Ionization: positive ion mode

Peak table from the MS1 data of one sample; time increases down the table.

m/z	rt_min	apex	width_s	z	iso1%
137.028	2.65	2.1e1	3	-	-
185.127	2.65	1.9e1	5	-	-
203.137	2.66	7.2e1	3	-	-
217.098	2.66	3.0e1	3	-	-
157.134	2.66	2.5e1	2	-	-
186.954	2.66	2.0e1	5	-	-
123.047	2.67	2.8e1	3	-	-
111.024	2.70	1.8e1	6	-	-
158.005	2.72	3.2e1	11	-	-
173.129	2.73	4.1e1	2	-	-
113.968	2.74	5.9e1	22	-	-
177.050	2.74	2.0e1	4	-	-
158.083	2.75	1.6e1	5	-	-
405.137	2.77	4.5e1	5	-	-
141.960	2.77	4.2e1	7	-	-
243.128	2.77	2.9e1	5	-	-
157.132	2.77	1.9e1	3	-	-
254.079	2.78	1.6e1	3	-	-
111.022	2.81	1.5e1	7	-	-
128.955	2.82	3.9e1	44	-	-
259.032	2.85	4.8e1	6	-	-
132.104	2.85	3.1e1	5	-	-
231.166	2.88	4.5e1	3	-	-
141.963	2.88	3.4e1	4	-	-
158.002	2.88	3.0e1	7	-	-
476.156	2.91	3.6e1	3	-	-
360.191	2.91	2.6e1	3	-	-
130.970	2.92	4.0e1	13	-	-
335.095	2.93	5.8e1	3	-	-
111.022	2.93	2.0e1	3	-	-
135.103	2.93	4.8e1	3	-	-
113.970	2.96	5.4e1	7	-	-
332.201	2.97	2.3e1	4	-	-
111.025	2.98	2.1e1	8	-	-
111.021	3.02	2.0e1	4	-	-
136.063	3.04	2.4e1	3	-	-
197.994	3.07	2.5e1	2	-	-
130.970	3.12	4.7e1	10	-	-
265.145	3.12	4.7e1	3	-	-
116.075	3.12	1.5e1	9	-	-
141.960	3.13	3.3e1	4	-	-
158.002	3.14	3.7e1	10	-	-
700.110	3.15	3.7e1	2	-	-
158.963	3.17	7.9e1	44	-	-
146.061	3.19	5.4e1	3	-	-
223.106	3.19	3.4e1	4	-	-
263.133	3.20	3.4e1	3	-	-
192.061	3.20	2.9e1	2	-	-
130.010	3.20	1.6e1	5	-	-
303.131	3.21	2.7e1	4	-	-
886.130	3.21	1.7e1	4	-	-
438.121	3.21	1.7e1	4	-	-
483.017	3.22	7.3e1	3	-	-
411.067	3.22	4.8e1	4	-	-
448.161	3.22	2.7e1	3	-	-
787.126	3.23	5.0e1	3	-	-
267.124	3.24	5.3e1	2	-	-
599.118	3.24	3.2e1	3	-	-
127.040	3.24	1.5e1	5	-	-
141.962	3.25	4.4e1	8	-	-
130.972	3.25	3.7e1	4	-	-
563.195	3.26	3.9e1	3	-	-
186.959	3.26	2.4e1	5	-	-
128.959	3.26	3.4e1	8	-	-
158.001	3.29	3.7e1	6	-	-
281.107	3.29	1.6e1	3	-	-
277.109	3.31	3.9e1	3	-	-
171.064	3.32	5.4e1	2	-	-
169.047	3.33	2.7e1	3	-	-
261.136	3.34	6.0e1	2	-	-
111.022	3.34	2.4e1	18	-	-
604.138	3.35	2.4e1	2	-	-
102.019	3.35	1.7e1	5	-	-
128.953	3.36	3.6e1	8	-	-
141.962	3.36	3.4e1	5	-	-
158.005	3.36	3.3e1	5	-	-
568.259	3.36	1.8e1	4	-	-
145.090	3.37	1.9e1	3	-	-
916.156	3.37	3.9e1	6	-	-
524.700	3.39	3.6e1	3	-	-
147.044	3.42	2.3e1	4	-	-
130.970	3.44	5.4e1	34	-	-
503.180	3.44	2.1e1	3	-	-
693.021	3.47	3.6e1	3	-	-
141.962	3.47	3.4e1	6	-	-
279.126	3.48	5.7e1	2	-	-
128.953	3.49	3.5e1	6	-	-
158.000	3.49	3.2e1	7	-	-
583.124	3.50	2.9e1	4	-	-
757.131	3.52	2.2e1	6	-	-
457.083	3.54	4.6e1	5	-	-
363.081	3.54	4.5e1	3	-	-
594.757	3.54	2.6e1	3	-	-
233.972	3.54	2.6e1	3	-	-
334.022	3.55	5.1e1	3	-	-
127.078	3.55	5.0e1	3	-	-
163.098	3.55	4.2e1	2	-	-
295.119	3.58	5.2e1	2	-	-
141.966	3.59	3.2e1	7	-	-
1214.090	3.60	5.1e1	3	-	-
